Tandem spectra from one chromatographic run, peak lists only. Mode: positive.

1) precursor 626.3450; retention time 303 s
110.071 (51)
120.080 (51)
129.103 (45)
133.084 (135)
134.086 (44)
136.076 (45)
144.076 (129)
166.089 (83)
177.112 (107)
221.140 (71)
352.962 (37)
394.978 (37)
415.979 (36)
477.991 (59)
540.002 (48)
541.008 (127)
622.028 (98)
623.031 (1000)
623.341 (57)
623.834 (66)
624.032 (313)
626.346 (896)

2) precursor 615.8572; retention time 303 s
102.065 (227)
110.069 (183)
124.078 (246)
129.104 (217)
130.104 (164)
133.086 (1000)
144.077 (415)
155.080 (290)
159.091 (340)
166.089 (420)
177.112 (697)
183.110 (170)
188.104 (207)
215.141 (169)
216.130 (164)
226.120 (170)
227.100 (188)
265.165 (188)
270.110 (173)
337.208 (175)
438.229 (182)
443.146 (159)

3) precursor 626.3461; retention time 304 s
110.071 (51)
129.102 (102)
133.085 (75)
134.089 (40)
168.104 (40)
177.109 (74)
206.969 (58)
226.160 (44)
393.962 (70)
394.977 (54)
413.973 (43)
416.969 (39)
477.987 (70)
540.006 (63)
541.011 (87)
542.006 (53)
559.015 (55)
560.015 (48)
622.020 (64)
623.031 (1000)
624.032 (455)
626.343 (131)

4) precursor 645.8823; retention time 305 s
111.070 (180)
117.094 (100)
120.079 (221)
129.102 (232)
133.086 (1000)
136.073 (119)
143.121 (164)
144.076 (404)
147.114 (99)
156.101 (107)
166.089 (392)
175.096 (125)
177.111 (756)
183.146 (113)
188.104 (256)
199.125 (101)
210.114 (102)
213.086 (111)
221.138 (424)
525.286 (131)
569.315 (103)
644.002 (135)

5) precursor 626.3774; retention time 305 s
102.068 (73)
120.080 (56)
124.080 (77)
129.102 (121)
133.086 (292)
155.098 (51)
177.110 (80)
226.158 (69)
331.954 (56)
351.967 (59)
393.968 (59)
456.989 (70)
457.986 (51)
477.987 (70)
478.993 (68)
540.003 (75)
541.009 (196)
542.008 (69)
559.015 (71)
622.028 (86)
623.030 (1000)
624.034 (408)

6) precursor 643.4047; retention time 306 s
102.066 (249)
110.073 (207)
120.083 (187)
124.079 (297)
129.103 (683)
133.085 (1000)
136.075 (206)
144.077 (559)
159.095 (208)
166.090 (346)
177.111 (763)
178.118 (177)
188.103 (172)
196.085 (193)
201.119 (242)
210.117 (184)
213.087 (206)
221.139 (317)
226.154 (182)
227.110 (190)
259.128 (168)
392.274 (197)

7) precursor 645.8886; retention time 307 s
102.061 (247)
120.080 (385)
129.068 (247)
129.103 (943)
133.088 (1000)
136.074 (268)
144.078 (494)
157.132 (205)
166.089 (473)
177.113 (268)
179.126 (195)
183.114 (199)
201.123 (349)
210.085 (205)
213.086 (190)
226.156 (347)
227.108 (234)
234.153 (234)
264.170 (253)
276.156 (195)
553.362 (195)
644.011 (640)

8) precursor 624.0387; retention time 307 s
331.956 (24)
393.974 (31)
413.981 (21)
455.992 (25)
475.998 (30)
477.993 (49)
540.011 (122)
558.022 (40)
622.036 (1000)
624.038 (21)

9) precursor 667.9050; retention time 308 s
102.067 (94)
104.054 (111)
124.082 (203)
129.105 (85)
133.088 (773)
134.092 (105)
144.078 (458)
155.102 (97)
166.092 (425)
168.109 (85)
177.115 (716)
178.123 (105)
181.065 (119)
188.106 (239)
201.125 (151)
221.142 (294)
226.159 (80)
232.134 (87)
265.167 (122)
622.036 (1000)
623.037 (144)
624.044 (87)

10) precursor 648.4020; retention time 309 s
102.069 (1000)
104.056 (164)
124.083 (277)
129.105 (143)
130.103 (155)
133.088 (697)
136.080 (151)
146.096 (155)
168.108 (276)
177.115 (566)
178.121 (151)
183.112 (224)
187.106 (154)
213.092 (255)
221.109 (135)
221.140 (192)
279.099 (142)
280.133 (132)
285.142 (143)
375.203 (143)
382.203 (151)
509.220 (147)

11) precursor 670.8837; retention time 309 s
102.057 (115)
120.082 (124)
129.104 (282)
133.089 (263)
136.077 (119)
144.080 (317)
166.092 (296)
177.113 (255)
187.108 (149)
199.110 (143)
201.126 (126)
213.089 (149)
221.140 (128)
227.107 (135)
235.095 (135)
414.243 (120)
622.039 (233)
623.042 (138)
640.337 (130)
657.385 (139)
667.867 (117)
670.885 (1000)

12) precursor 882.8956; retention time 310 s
120.084 (242)
129.102 (542)
136.076 (239)
158.044 (335)
169.057 (296)
169.133 (239)
226.156 (245)
231.126 (230)
240.102 (287)
241.086 (272)
243.132 (239)
258.108 (265)
273.074 (336)
315.130 (265)
388.102 (1000)
389.102 (313)
473.193 (353)
501.185 (934)
572.225 (902)
573.228 (286)
643.259 (530)
756.345 (307)

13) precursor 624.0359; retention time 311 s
393.972 (29)
413.978 (26)
455.988 (23)
475.994 (30)
477.990 (46)
540.008 (109)
558.019 (38)
622.032 (1000)
624.035 (23)

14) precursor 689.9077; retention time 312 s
102.068 (155)
110.070 (216)
129.102 (295)
133.086 (1000)
144.076 (427)
146.093 (150)
166.088 (369)
175.094 (165)
175.119 (126)
177.111 (696)
185.096 (123)
188.103 (255)
199.104 (178)
201.124 (138)
210.114 (118)
213.086 (177)
226.149 (159)
242.144 (140)
243.122 (143)
347.171 (152)
622.028 (118)
642.399 (129)

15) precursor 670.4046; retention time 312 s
101.068 (203)
102.068 (271)
110.071 (494)
124.081 (388)
129.102 (691)
133.086 (1000)
136.073 (252)
146.091 (250)
155.082 (250)
155.099 (252)
177.110 (498)
187.104 (284)
201.123 (337)
214.113 (208)
215.137 (256)
226.156 (303)
227.102 (237)
328.113 (239)
373.217 (231)
471.242 (206)
622.026 (871)
623.026 (540)

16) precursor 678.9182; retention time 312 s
101.072 (179)
102.067 (326)
110.070 (265)
124.080 (480)
129.102 (284)
133.086 (1000)
136.077 (314)
144.078 (237)
146.092 (245)
155.097 (188)
171.133 (189)
177.111 (475)
183.145 (186)
185.094 (248)
188.101 (344)
199.128 (357)
213.086 (288)
227.101 (171)
326.173 (209)
352.115 (206)
354.213 (179)
478.263 (183)

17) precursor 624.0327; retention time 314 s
393.969 (29)
413.976 (22)
455.987 (32)
475.992 (33)
477.989 (58)
540.005 (136)
558.014 (46)
622.029 (1000)
624.031 (30)

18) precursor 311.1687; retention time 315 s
109.049 (1000)
110.053 (76)
116.054 (132)
156.087 (53)
166.073 (199)
215.094 (50)
221.072 (151)
222.078 (150)
227.083 (138)
234.081 (457)
235.088 (94)
241.102 (49)
242.106 (113)
246.080 (106)
247.090 (295)
250.112 (70)
260.097 (46)
262.113 (600)
263.117 (96)
293.158 (187)
294.162 (55)
311.168 (86)

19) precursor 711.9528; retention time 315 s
102.058 (220)
104.057 (242)
110.076 (211)
120.085 (231)
129.108 (1000)
136.081 (404)
149.081 (259)
157.102 (171)
183.122 (156)
186.131 (309)
187.152 (453)
201.131 (243)
203.074 (198)
215.147 (303)
229.127 (154)
240.143 (262)
244.103 (156)
260.118 (642)
300.133 (184)
373.204 (294)
442.313 (191)
661.434 (213)

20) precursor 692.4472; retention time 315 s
101.077 (278)
102.062 (260)
120.086 (194)
129.107 (1000)
133.091 (435)
155.100 (203)
159.097 (223)
169.105 (181)
169.137 (160)
173.134 (277)
199.081 (203)
201.096 (176)
203.073 (211)
207.130 (158)
213.098 (251)
216.111 (178)
227.070 (155)
231.104 (170)
241.092 (233)
302.111 (157)
341.150 (179)
369.201 (157)

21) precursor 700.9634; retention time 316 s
110.077 (257)
120.085 (183)
129.108 (1000)
133.090 (210)
136.081 (518)
149.082 (208)
157.104 (231)
167.088 (151)
175.124 (162)
183.156 (178)
185.099 (190)
186.131 (401)
187.152 (290)
200.150 (155)
201.130 (188)
213.096 (161)
215.151 (333)
244.102 (175)
251.157 (176)
260.118 (510)
373.207 (250)
483.324 (143)

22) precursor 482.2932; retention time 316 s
102.072 (688)
110.080 (112)
115.079 (181)
116.072 (114)
124.088 (588)
126.046 (119)
129.108 (182)
131.076 (148)
133.092 (1000)
144.082 (276)
146.100 (396)
149.093 (114)
155.105 (262)
164.109 (114)
166.093 (197)
177.121 (711)
182.072 (111)
188.112 (206)
221.156 (214)
309.204 (140)
349.196 (133)
437.254 (209)

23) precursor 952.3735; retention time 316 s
104.061 (198)
129.112 (596)
136.085 (169)
149.086 (237)
187.158 (639)
201.138 (241)
215.156 (398)
229.134 (182)
243.100 (161)
243.152 (257)
260.126 (1000)
261.130 (175)
300.141 (243)
344.208 (237)
373.218 (369)
374.221 (147)
401.198 (140)
520.299 (129)
661.456 (152)
725.984 (202)
726.487 (148)
790.034 (139)

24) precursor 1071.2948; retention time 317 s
104.061 (179)
129.112 (340)
149.086 (290)
187.158 (287)
201.137 (166)
215.155 (247)
243.152 (144)
260.126 (1000)
261.130 (147)
300.143 (98)
316.210 (89)
344.208 (173)
373.219 (416)
374.221 (92)
383.186 (97)
401.197 (169)
443.279 (95)
501.338 (88)
520.298 (137)
619.372 (104)
674.934 (130)
903.578 (109)

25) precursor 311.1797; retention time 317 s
109.053 (1000)
116.061 (178)
140.063 (145)
144.021 (138)
156.955 (149)
166.077 (158)
217.884 (140)
221.082 (333)
222.088 (191)
227.093 (452)
234.088 (548)
235.096 (259)
238.077 (184)
242.117 (165)
243.111 (171)
247.094 (404)
248.099 (151)
250.129 (184)
260.105 (191)
262.124 (416)
263.127 (167)
293.163 (211)

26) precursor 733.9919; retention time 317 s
110.080 (179)
120.090 (555)
129.112 (928)
133.097 (188)
136.086 (1000)
144.087 (183)
166.099 (701)
169.111 (149)
171.125 (188)
172.128 (442)
177.121 (198)
187.157 (148)
212.119 (409)
215.155 (269)
217.153 (992)
223.124 (337)
226.135 (319)
227.120 (149)
230.131 (210)
245.148 (189)
297.215 (216)
325.212 (207)

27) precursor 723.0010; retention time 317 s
102.063 (213)
104.061 (258)
110.080 (236)
120.090 (353)
124.090 (257)
129.112 (1000)
133.095 (625)
136.085 (706)
143.131 (205)
144.086 (255)
155.112 (266)
166.100 (246)
177.125 (634)
187.157 (281)
195.090 (190)
199.122 (202)
213.102 (254)
221.154 (300)
227.119 (220)
229.145 (218)
239.169 (173)
260.127 (297)

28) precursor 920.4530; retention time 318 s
104.059 (88)
129.110 (460)
136.084 (242)
155.091 (72)
166.096 (95)
169.107 (87)
172.126 (323)
200.151 (80)
212.116 (139)
217.151 (1000)
218.153 (107)
223.121 (102)
226.133 (82)
227.116 (103)
230.128 (96)
245.146 (173)
270.161 (64)
297.210 (101)
325.206 (82)
612.335 (76)
618.356 (104)
740.438 (74)

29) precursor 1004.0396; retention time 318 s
104.059 (73)
129.110 (332)
136.084 (123)
166.096 (70)
169.107 (62)
172.126 (287)
200.151 (56)
212.115 (119)
217.150 (1000)
218.153 (124)
223.121 (76)
226.133 (58)
227.116 (67)
230.128 (89)
245.147 (223)
297.210 (85)
325.206 (71)
612.335 (76)
618.356 (63)
740.437 (84)
982.211 (66)
982.300 (55)

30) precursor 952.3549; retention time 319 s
104.059 (229)
129.109 (664)
136.085 (187)
149.083 (323)
186.133 (144)
187.154 (609)
201.136 (198)
215.151 (393)
217.151 (297)
232.127 (144)
240.147 (186)
260.122 (1000)
300.138 (331)
344.201 (254)
373.211 (351)
383.176 (146)
401.190 (173)
520.290 (208)
661.443 (145)
700.123 (146)
726.470 (185)
790.024 (157)

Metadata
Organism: Homo sapiens
Instrument: maXis
Method: aqueous extract, maXis
Material: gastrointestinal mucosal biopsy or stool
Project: Human dataset
Keywords: Human, Gastrointestinal tract
MassIVE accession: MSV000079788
